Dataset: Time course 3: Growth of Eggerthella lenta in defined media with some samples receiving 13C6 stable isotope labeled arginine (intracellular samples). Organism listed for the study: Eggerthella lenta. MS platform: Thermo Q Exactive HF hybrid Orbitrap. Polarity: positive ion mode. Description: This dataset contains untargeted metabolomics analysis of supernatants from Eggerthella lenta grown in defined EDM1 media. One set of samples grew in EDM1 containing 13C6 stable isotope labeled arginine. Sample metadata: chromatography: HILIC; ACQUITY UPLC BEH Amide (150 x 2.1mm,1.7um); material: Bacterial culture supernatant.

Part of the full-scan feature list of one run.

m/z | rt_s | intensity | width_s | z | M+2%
482.862 | 202 | 4.1e4 | 5 | - | -
268.140 | 202 | 3.6e4 | 9 | - | -
145.015 | 202 | 3.6e4 | 5 | - | -
158.998 | 202 | 3.0e4 | 5 | - | -
214.035 | 203 | 1.9e5 | 3 | - | -
196.220 | 203 | 7.6e4 | 13 | - | -
144.972 | 203 | 4.6e4 | 43 | - | -
154.123 | 203 | 3.6e4 | 4 | - | -
119.975 | 203 | 3.6e4 | 42 | - | -
206.067 | 203 | 3.3e4 | 6 | - | -
198.237 | 203 | 3.2e4 | 3 | - | -
215.104 | 203 | 1.0e5 | 10 | - | -
215.104 | 203 | 8.2e4 | 4 | - | -
214.051 | 203 | 7.4e4 | 15 | - | -
208.170 | 203 | 5.9e4 | 112 | - | -
223.054 | 203 | 5.0e4 | 80 | - | -
183.001 | 203 | 4.9e4 | 37 | - | -
140.967 | 203 | 4.5e4 | 7 | - | -
141.102 | 203 | 4.4e4 | 28 | - | -
227.220 | 203 | 4.0e4 | 24 | - | -
143.118 | 203 | 3.8e4 | 17 | - | -
214.205 | 203 | 3.7e4 | 7 | - | -
197.980 | 203 | 3.5e4 | 25 | - | -
178.990 | 203 | 3.1e4 | 7 | - | -
99.969 | 204 | 4.8e4 | 11 | - | -
146.097 | 204 | 4.3e4 | 15 | - | -
304.285 | 204 | 4.3e4 | 21 | - | -
214.119 | 204 | 1.3e5 | 10 | - | -
214.057 | 204 | 8.0e4 | 8 | - | -
99.013 | 204 | 7.1e4 | 5 | - | -
137.108 | 204 | 7.0e4 | 15 | - | -
103.131 | 204 | 5.9e4 | 22 | - | -
400.822 | 204 | 5.6e4 | 15 | - | -
437.797 | 204 | 5.0e4 | 8 | - | -
200.074 | 204 | 4.3e4 | 30 | - | -
434.822 | 204 | 3.7e4 | 28 | - | -
214.032 | 206 | 2.9e5 | 14 | - | -
139.050 | 206 | 2.2e5 | 9 | - | -
144.976 | 206 | 1.0e5 | 14 | - | -
226.012 | 206 | 9.0e4 | 39 | - | -
394.353 | 206 | 4.9e4 | 30 | - | -
176.144 | 206 | 4.0e4 | 28 | - | -
482.405 | 206 | 3.2e4 | 13 | - | -
196.944 | 206 | 3.0e4 | 5 | - | -
165.114 | 206 | 4.3e4 | 35 | - | -
213.868 | 206 | 4.1e4 | 7 | - | -
212.165 | 206 | 3.8e4 | 5 | - | -
143.154 | 206 | 3.8e4 | 15 | - | -
302.916 | 206 | 3.1e4 | 16 | - | -
184.540 | 207 | 4.0e4 | 9 | - | -
200.185 | 207 | 3.8e4 | 15 | - | -
170.129 | 207 | 2.9e4 | 5 | - | -
215.105 | 208 | 9.1e4 | 9 | - | -
136.022 | 208 | 6.0e4 | 38 | - | -
140.967 | 208 | 3.8e4 | 2 | - | -
145.097 | 208 | 3.6e4 | 28 | - | -
343.212 | 208 | 3.5e4 | 24 | - | -
181.133 | 208 | 3.4e4 | 5 | - | -
225.205 | 208 | 3.2e4 | 6 | - | -
197.001 | 209 | 4.9e4 | 21 | - | -
188.107 | 209 | 3.1e4 | 8 | - | -
214.035 | 210 | 2.2e5 | 4 | - | -
213.207 | 210 | 5.7e4 | 3 | - | -
110.522 | 210 | 4.2e4 | 15 | - | -
214.126 | 210 | 5.4e4 | 5 | - | -
109.023 | 210 | 3.4e4 | 18 | - | -
135.102 | 210 | 3.3e4 | 10 | - | -
99.014 | 211 | 6.3e4 | 22 | - | -
320.884 | 211 | 4.3e4 | 32 | - | -
168.920 | 211 | 4.1e4 | 39 | - | -
64.016 | 211 | 3.8e4 | 13 | - | -
222.185 | 211 | 3.7e4 | 3 | - | -
158.114 | 211 | 3.4e4 | 6 | - | -
73.089 | 211 | 3.0e4 | 17 | - | -
214.070 | 211 | 3.6e5 | 8 | - | -
214.064 | 211 | 1.6e5 | 28 | - | -
273.254 | 211 | 9.6e4 | 8 | - | -
182.998 | 211 | 7.4e4 | 12 | - | -
196.190 | 211 | 6.2e4 | 9 | - | -
141.929 | 211 | 5.1e4 | 15 | - | -
244.867 | 211 | 4.9e4 | 32 | - | -
193.106 | 211 | 4.3e4 | 13 | - | -
197.168 | 212 | 9.5e4 | 8 | - | -
196.119 | 212 | 7.1e4 | 25 | - | -
196.154 | 213 | 8.4e4 | 6 | - | -
230.248 | 213 | 5.4e4 | 5 | - | -
258.886 | 213 | 4.6e4 | 23 | - | -
449.814 | 213 | 4.2e4 | 53 | - | -
245.114 | 213 | 3.1e4 | 3 | - | -
153.102 | 213 | 3.0e4 | 4 | - | -
209.946 | 213 | 5.8e4 | 50 | - | -
144.950 | 213 | 4.1e4 | 96 | - | -
184.181 | 213 | 3.1e4 | 13 | - | -
74.085 | 214 | 4.1e4 | 13 | - | -
182.976 | 214 | 1.4e5 | 22 | - | -
182.968 | 214 | 3.8e4 | 11 | - | -
213.968 | 214 | 3.0e4 | 10 | - | -
141.953 | 215 | 1.7e5 | 12 | - | -
144.976 | 215 | 1.0e5 | 14 | - | -
214.978 | 215 | 9.5e4 | 6 | - | -
164.107 | 215 | 7.0e4 | 31 | - | -
462.147 | 215 | 4.8e4 | 45 | - | -
118.069 | 215 | 3.5e4 | 5 | - | -
140.967 | 215 | 5.1e4 | 10 | - | -
88.095 | 215 | 4.0e4 | 12 | - | -
196.944 | 215 | 3.6e4 | 14 | - | -
211.180 | 215 | 3.2e4 | 6 | - | -
198.236 | 215 | 3.2e4 | 24 | - | -
214.147 | 216 | 2.9e5 | 13 | - | -
336.311 | 216 | 4.0e4 | 9 | - | -
371.316 | 216 | 3.6e4 | 6 | - | -
144.971 | 216 | 3.3e4 | 8 | - | -
153.139 | 216 | 3.1e4 | 11 | - | -
122.964 | 216 | 3.0e4 | 3 | - | -
215.104 | 217 | 9.7e4 | 8 | - | -
198.196 | 217 | 9.5e4 | 26 | - | -
214.205 | 217 | 4.7e4 | 23 | - | -
203.125 | 217 | 3.6e4 | 9 | - | -
144.993 | 217 | 3.6e4 | 20 | - | -
214.067 | 217 | 2.4e5 | 7 | - | -
156.139 | 217 | 1.7e5 | 10 | 1 | -
182.154 | 217 | 4.2e4 | 6 | - | -
248.863 | 217 | 3.0e4 | 4 | - | -
144.976 | 218 | 9.8e4 | 12 | - | -
214.133 | 218 | 6.5e4 | 4 | - | -
99.969 | 218 | 5.2e4 | 8 | - | -
437.796 | 218 | 4.6e4 | 11 | - | -
509.721 | 218 | 3.2e4 | 7 | - | -
161.973 | 218 | 3.0e4 | 16 | - | -
196.180 | 218 | 2.0e5 | 22 | - | -
214.060 | 218 | 9.4e4 | 9 | - | -
197.168 | 218 | 8.3e4 | 12 | - | -
432.238 | 218 | 3.8e4 | 9 | - | -
121.065 | 218 | 3.1e4 | 6 | - | -
146.027 | 218 | 3.0e4 | 4 | - | -
214.109 | 219 | 3.0e5 | 10 | - | -
218.091 | 219 | 4.0e4 | 19 | - | -
100.039 | 220 | 3.3e4 | 9 | - | -
343.212 | 220 | 3.7e4 | 4 | - | -
93.040 | 220 | 3.1e4 | 6 | - | -
214.115 | 221 | 1.2e5 | 5 | - | -
141.990 | 221 | 5.6e4 | 9 | - | -
233.122 | 221 | 5.2e4 | 16 | - | -
178.035 | 221 | 4.8e4 | 43 | - | -
213.973 | 221 | 4.7e4 | 11 | - | -
214.042 | 221 | 4.5e4 | 7 | - | -
536.166 | 221 | 4.1e4 | 16 | - | -
193.143 | 221 | 3.3e4 | 26 | - | -
363.790 | 221 | 3.3e4 | 6 | - | -
158.035 | 221 | 3.7e4 | 8 | - | -
176.960 | 222 | 3.7e4 | 31 | - | -
210.185 | 222 | 3.2e4 | 10 | - | -
143.118 | 223 | 4.5e4 | 24 | - | -
143.154 | 223 | 3.9e4 | 23 | - | -
119.071 | 223 | 3.2e4 | 22 | - | -
214.053 | 223 | 6.4e4 | 4 | - | -
87.004 | 223 | 3.8e4 | 5 | - | -
196.153 | 224 | 7.5e4 | 8 | - | -
106.050 | 224 | 4.1e4 | 7 | - | -
103.131 | 224 | 3.2e4 | 7 | - | -
142.004 | 225 | 1.6e5 | 18 | - | -
214.123 | 225 | 8.1e4 | 6 | - | -
110.522 | 225 | 4.4e4 | 8 | - | -
258.886 | 225 | 3.9e4 | 4 | - | -
97.965 | 225 | 3.9e4 | 15 | - | -
300.202 | 225 | 3.5e4 | 18 | - | -
145.170 | 225 | 3.4e4 | 12 | - | -
160.031 | 225 | 3.4e4 | 12 | - | -
141.102 | 225 | 3.2e4 | 21 | - | -
213.980 | 225 | 1.9e5 | 6 | - | -
141.952 | 225 | 1.7e5 | 9 | - | -
214.144 | 225 | 1.5e5 | 5 | - | -
255.006 | 225 | 8.6e4 | 6 | - | -
359.910 | 225 | 8.5e4 | 9 | - | -
146.154 | 225 | 6.8e4 | 6 | - | -
165.139 | 225 | 5.2e4 | 28 | - | -
193.106 | 225 | 4.2e4 | 7 | - | -
215.035 | 225 | 3.4e4 | 12 | - | -
174.113 | 225 | 2.9e4 | 4 | - | -
145.105 | 226 | 6.0e4 | 45 | - | -
196.118 | 226 | 5.9e4 | 13 | - | -
182.154 | 226 | 3.9e4 | 6 | - | -
146.097 | 226 | 3.8e4 | 51 | - | -
65.026 | 226 | 3.3e4 | 3 | - | -
114.935 | 226 | 3.2e4 | 6 | - | -
459.835 | 227 | 4.4e4 | 10 | - | -
195.400 | 227 | 3.2e4 | 8 | - | -
158.024 | 227 | 1.2e5 | 10 | - | -
198.196 | 227 | 7.7e4 | 6 | - | -
221.994 | 227 | 3.0e4 | 9 | - | -
214.034 | 228 | 2.6e5 | 7 | - | -
214.150 | 228 | 2.4e5 | 6 | - | -
194.118 | 228 | 3.7e4 | 10 | - | -
234.115 | 229 | 4.9e4 | 43 | - | -
154.123 | 229 | 3.6e4 | 24 | - | -
144.976 | 230 | 9.9e4 | 19 | - | -
196.156 | 230 | 9.5e4 | 10 | - | -
277.860 | 230 | 5.0e4 | 33 | - | -
198.177 | 230 | 2.7e5 | 27 | - | -
196.162 | 230 | 2.3e5 | 14 | - | -
197.168 | 230 | 8.4e4 | 21 | - | -
196.120 | 230 | 7.3e4 | 9 | - | -
438.379 | 230 | 3.7e4 | 14 | - | -
133.079 | 230 | 3.2e4 | 6 | - | -
172.097 | 230 | 3.0e4 | 5 | - | -
159.121 | 231 | 2.0e5 | 231 | - | -
215.105 | 231 | 9.3e4 | 4 | - | -
343.212 | 231 | 6.4e4 | 8 | - | -
140.967 | 231 | 5.0e4 | 23 | - | -
99.969 | 231 | 4.7e4 | 4 | - | -
124.039 | 231 | 4.6e4 | 8 | - | -
214.212 | 231 | 4.0e4 | 13 | - | -
168.920 | 231 | 3.8e4 | 4 | - | -
106.050 | 231 | 3.6e4 | 3 | - | -
91.042 | 231 | 3.4e4 | 6 | - | -
152.047 | 231 | 3.3e4 | 41 | - | -
181.133 | 231 | 3.1e4 | 9 | - | -
128.963 | 231 | 3.0e4 | 4 | - | -
123.092 | 231 | 4.4e4 | 13 | - | -
183.029 | 231 | 3.1e4 | 6 | - | -
158.035 | 232 | 3.7e4 | 12 | - | -
196.151 | 232 | 6.3e4 | 5 | - | -
206.067 | 232 | 4.0e4 | 36 | - | -
273.254 | 232 | 3.5e4 | 9 | - | -
118.069 | 232 | 3.2e4 | 7 | - | -
432.239 | 232 | 2.9e4 | 12 | - | -
214.144 | 233 | 2.1e5 | 6 | - | -
214.053 | 233 | 5.9e4 | 8 | - | -
198.196 | 234 | 9.4e4 | 34 | - | -
215.104 | 234 | 9.1e4 | 10 | - | -
217.098 | 234 | 8.0e4 | 73 | - | -
214.126 | 234 | 7.9e4 | 5 | - | -
99.014 | 234 | 6.3e4 | 17 | - | -
99.969 | 234 | 4.5e4 | 3 | - | -
434.822 | 234 | 3.5e4 | 11 | - | -
88.022 | 234 | 3.4e4 | 37 | - | -
184.540 | 234 | 3.4e4 | 6 | - | -
118.070 | 234 | 3.2e4 | 18 | - | -
182.973 | 235 | 5.5e4 | 5 | - | -
93.040 | 235 | 3.5e4 | 8 | - | -
126.128 | 235 | 3.0e4 | 16 | - | -
218.091 | 236 | 4.4e4 | 12 | - | -
100.039 | 236 | 3.9e4 | 12 | - | -
196.156 | 237 | 7.8e4 | 5 | - | -
97.971 | 237 | 5.9e4 | 4 | - | -
196.121 | 237 | 5.7e4 | 2 | - | -
231.130 | 237 | 5.6e4 | 5 | - | -
233.122 | 237 | 5.5e4 | 21 | - | -
158.081 | 237 | 3.6e4 | 21 | - | -
109.023 | 237 | 2.9e4 | 8 | - | -
78.042 | 238 | 3.7e4 | 13 | - | -
77.999 | 238 | 3.7e4 | 10 | - | -
214.977 | 238 | 1.0e5 | 10 | - | -
213.208 | 238 | 8.8e4 | 11 | - | -
144.977 | 238 | 7.1e4 | 3 | - | -
215.035 | 240 | 4.0e4 | 22 | - | -
99.969 | 240 | 3.4e4 | 4 | - | -
182.976 | 240 | 1.4e5 | 23 | - | -
110.522 | 240 | 4.3e4 | 8 | - | -
228.008 | 240 | 4.1e4 | 5 | - | -
176.144 | 240 | 4.0e4 | 27 | - | -
215.157 | 240 | 3.9e4 | 4 | - | -
227.220 | 240 | 3.7e4 | 17 | - | -
363.790 | 240 | 3.1e4 | 14 | - | -
404.301 | 240 | 3.0e4 | 10 | - | -
214.150 | 241 | 2.0e5 | 7 | - | -
196.184 | 241 | 1.2e5 | 59 | - | -
144.976 | 241 | 9.5e4 | 26 | - | -
74.094 | 241 | 9.3e4 | 6 | - | -
182.998 | 241 | 7.5e4 | 13 | - | -
182.970 | 241 | 4.9e4 | 10 | - | -
198.199 | 241 | 4.5e4 | 4 | - | -
193.143 | 241 | 4.2e4 | 8 | - | -
144.992 | 241 | 3.8e4 | 13 | - | -
93.040 | 241 | 3.7e4 | 16 | - | -
190.143 | 241 | 3.6e4 | 4 | - | -
90.507 | 241 | 3.5e4 | 4 | - | -
65.026 | 241 | 3.0e4 | 4 | - | -
214.180 | 241 | 6.4e4 | 5 | - | -
99.969 | 241 | 4.5e4 | 3 | - | -
218.084 | 241 | 3.1e4 | 5 | - | -
192.102 | 242 | 2.5e5 | 106 | - | -
88.112 | 242 | 2.3e5 | 17 | - | -
143.090 | 242 | 6.8e4 | 11 | - | -
213.974 | 242 | 5.0e4 | 24 | - | -
60.058 | 242 | 4.4e4 | 5 | - | -
214.312 | 242 | 3.9e4 | 7 | - | -
182.154 | 242 | 3.4e4 | 17 | - | -
468.390 | 242 | 3.0e4 | 4 | - | -
196.160 | 243 | 2.4e5 | 154 | - | -
196.180 | 243 | 2.3e5 | 55 | - | -
197.168 | 243 | 1.1e5 | 29 | - | -
215.104 | 243 | 1.1e5 | 24 | - | -
183.985 | 243 | 1.0e5 | 17 | - | -
214.122 | 243 | 7.8e4 | 7 | - | -
200.074 | 243 | 5.3e4 | 33 | - | -
104.959 | 243 | 3.3e4 | 6 | - | -
141.953 | 243 | 1.6e5 | 11 | - | -
146.027 | 243 | 3.0e4 | 5 | - | -
141.969 | 244 | 4.7e4 | 5 | - | -
139.993 | 244 | 3.3e4 | 10 | - | -
97.965 | 244 | 3.3e4 | 5 | - | -
181.170 | 244 | 4.4e4 | 15 | - | -
127.087 | 244 | 4.3e4 | 18 | - | -
198.134 | 244 | 3.4e4 | 15 | - | -
126.128 | 244 | 2.9e4 | 4 | - | -
382.764 | 244 | 2.9e4 | 5 | - | -
214.130 | 245 | 6.7e4 | 4 | - | -
214.204 | 245 | 4.1e4 | 14 | - | -
110.060 | 245 | 3.4e4 | 25 | - | -
198.177 | 246 | 2.6e5 | 11 | - | -
214.035 | 246 | 1.8e5 | 8 | - | -
198.236 | 246 | 3.5e4 | 22 | - | -
184.540 | 246 | 3.5e4 | 8 | - | -
74.109 | 246 | 3.4e4 | 15 | - | -
196.944 | 246 | 3.0e4 | 5 | - | -
212.165 | 246 | 4.2e4 | 9 | - | -
432.238 | 246 | 3.9e4 | 28 | - | -
188.107 | 246 | 3.1e4 | 8 | - | -
142.004 | 247 | 1.6e5 | 9 | - | -
165.139 | 247 | 4.3e4 | 21 | - | -
64.016 | 247 | 3.5e4 | 47 | - | -
96.044 | 248 | 7.6e4 | 20 | - | -
141.102 | 248 | 3.9e4 | 8 | - | -
314.015 | 248 | 3.6e4 | 6 | - | -
221.994 | 248 | 2.9e4 | 12 | - | -
99.969 | 248 | 4.3e4 | 7 | - | -
99.014 | 248 | 4.3e4 | 5 | - | -
88.022 | 248 | 3.8e4 | 17 | - | -
110.522 | 248 | 3.6e4 | 13 | - | -
214.211 | 249 | 5.5e4 | 15 | - | -
214.126 | 249 | 5.3e4 | 4 | - | -
214.050 | 249 | 5.3e4 | 4 | - | -
214.972 | 250 | 1.5e5 | 9 | - | -
213.213 | 250 | 1.4e5 | 14 | - | -
245.223 | 250 | 1.4e5 | 6 | - | -
198.174 | 250 | 6.6e4 | 3 | - | -
141.989 | 250 | 5.2e4 | 11 | - | -
309.895 | 250 | 4.5e4 | 10 | - | -
195.400 | 250 | 4.2e4 | 4 | - | -
215.151 | 250 | 3.6e4 | 6 | - | -
482.405 | 250 | 3.0e4 | 5 | - | -
214.029 | 250 | 2.1e5 | 8 | - | -
97.971 | 250 | 8.6e4 | 3 | - | -
141.952 | 251 | 1.8e5 | 8 | - | -
60.057 | 251 | 5.0e4 | 7 | - | -
99.013 | 251 | 4.1e4 | 7 | - | -
193.106 | 251 | 4.0e4 | 4 | - | -
106.050 | 251 | 3.5e4 | 11 | - | -
288.196 | 251 | 3.1e4 | 5 | - | -
119.071 | 251 | 3.0e4 | 15 | - | -
119.975 | 252 | 3.9e4 | 32 | - | -
142.004 | 252 | 1.7e5 | 15 | - | -
214.138 | 252 | 5.2e4 | 9 | - | -
302.916 | 252 | 3.0e4 | 6 | - | -
223.054 | 253 | 4.4e4 | 9 | - | -
371.316 | 253 | 3.9e4 | 36 | - | -
213.968 | 253 | 3.9e4 | 9 | - | -
195.399 | 253 | 3.7e4 | 9 | - | -
214.149 | 253 | 2.2e5 | 5 | - | -
182.976 | 253 | 1.5e5 | 7 | - | -
219.048 | 253 | 5.1e4 | 82 | - | -
100.039 | 253 | 4.0e4 | 25 | - | -
320.884 | 253 | 3.9e4 | 15 | - | -
150.128 | 254 | 1.1e5 | 49 | - | -
183.032 | 254 | 5.1e4 | 11 | - | -
197.980 | 254 | 3.5e4 | 13 | - | -
132.066 | 254 | 3.2e4 | 44 | - | -
99.014 | 255 | 5.5e4 | 5 | - | -
112.112 | 256 | 9.3e4 | 108 | - | -
214.127 | 256 | 7.8e4 | 5 | - | -
227.220 | 256 | 5.3e4 | 13 | - | -
88.968 | 256 | 5.1e4 | 6 | - | -
214.042 | 256 | 5.0e4 | 5 | - | -
277.860 | 256 | 4.8e4 | 25 | - | -
336.311 | 256 | 3.5e4 | 9 | - | -
195.123 | 256 | 1.1e5 | 36 | - | -
184.989 | 256 | 7.6e4 | 5 | - | -
140.967 | 256 | 5.8e4 | 4 | - | -
213.977 | 256 | 3.8e4 | 5 | - | -
176.960 | 256 | 3.6e4 | 8 | - | -
158.035 | 256 | 3.2e4 | 5 | - | -
139.993 | 256 | 3.2e4 | 10 | - | -
214.063 | 257 | 1.3e5 | 13 | - | -
196.149 | 257 | 3.8e4 | 4 | - | -
180.022 | 257 | 3.0e4 | 8 | - | -
170.154 | 257 | 2.9e4 | 14 | - | -
198.177 | 257 | 2.6e5 | 5 | - | -
183.985 | 257 | 1.4e5 | 9 | - | -
197.169 | 257 | 7.1e4 | 8 | - | -
300.202 | 257 | 7.1e4 | 3 | - | -
125.090 | 257 | 5.9e4 | 30 | - | -
304.902 | 257 | 4.8e4 | 4 | - | -
168.920 | 257 | 4.6e4 | 46 | - | -
400.822 | 257 | 4.1e4 | 21 | - | -
170.129 | 257 | 3.9e4 | 36 | - | -
181.133 | 257 | 3.3e4 | 16 | - | -
215.105 | 258 | 1.1e5 | 21 | - | -
239.149 | 258 | 7.4e4 | 64 | - | -
214.203 | 258 | 4.6e4 | 5 | - | -
